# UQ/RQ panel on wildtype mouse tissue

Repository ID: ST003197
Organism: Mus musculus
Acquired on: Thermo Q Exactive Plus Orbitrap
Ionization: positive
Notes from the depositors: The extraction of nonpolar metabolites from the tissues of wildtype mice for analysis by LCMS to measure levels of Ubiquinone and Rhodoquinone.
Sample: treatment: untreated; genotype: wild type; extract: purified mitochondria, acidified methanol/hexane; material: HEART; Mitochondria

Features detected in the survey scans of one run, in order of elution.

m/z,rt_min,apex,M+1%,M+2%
930.720,4.68,1.8e4,-,-
692.623,4.68,1.8e4,-,-
854.587,4.68,1.8e4,-,-
689.513,4.68,1.8e4,-,-
670.578,4.68,1.7e4,-,-
938.774,4.68,1.7e4,-,-
622.438,4.68,1.4e4,-,-
649.428,4.69,2.9e4,-,-
874.741,4.69,2.6e4,-,-
884.704,4.69,2.5e4,82,-
854.572,4.69,2.5e4,-,-
948.733,4.69,2.1e4,-,-
647.430,4.69,2.1e4,-,-
909.716,4.69,2.1e4,-,-
670.419,4.69,2.0e4,-,-
944.724,4.69,1.8e4,73,-
951.662,4.69,1.7e4,-,-
846.709,4.69,1.7e4,-,-
825.677,4.69,1.7e4,-,-
757.464,4.69,1.6e4,-,-
842.521,4.70,2.3e4,-,-
747.554,4.70,2.2e4,-,-
984.836,4.70,2.1e4,-,-
617.463,4.70,1.9e4,-,-
602.562,4.70,1.7e4,-,-
636.466,4.70,1.5e4,-,-
681.240,4.71,3.2e4,-,-
808.579,4.71,2.8e4,-,-
688.422,4.71,2.7e4,-,-
798.518,4.71,2.5e4,-,-
649.441,4.71,2.4e4,-,-
850.379,4.71,2.3e4,-,-
876.668,4.71,2.2e4,-,-
857.340,4.71,1.9e4,-,-
984.815,4.71,1.8e4,-,-
801.496,4.71,1.6e4,-,-
708.717,4.72,3.1e4,-,-
796.375,4.72,2.8e4,-,-
707.493,4.72,2.7e4,-,-
797.539,4.72,2.7e4,-,-
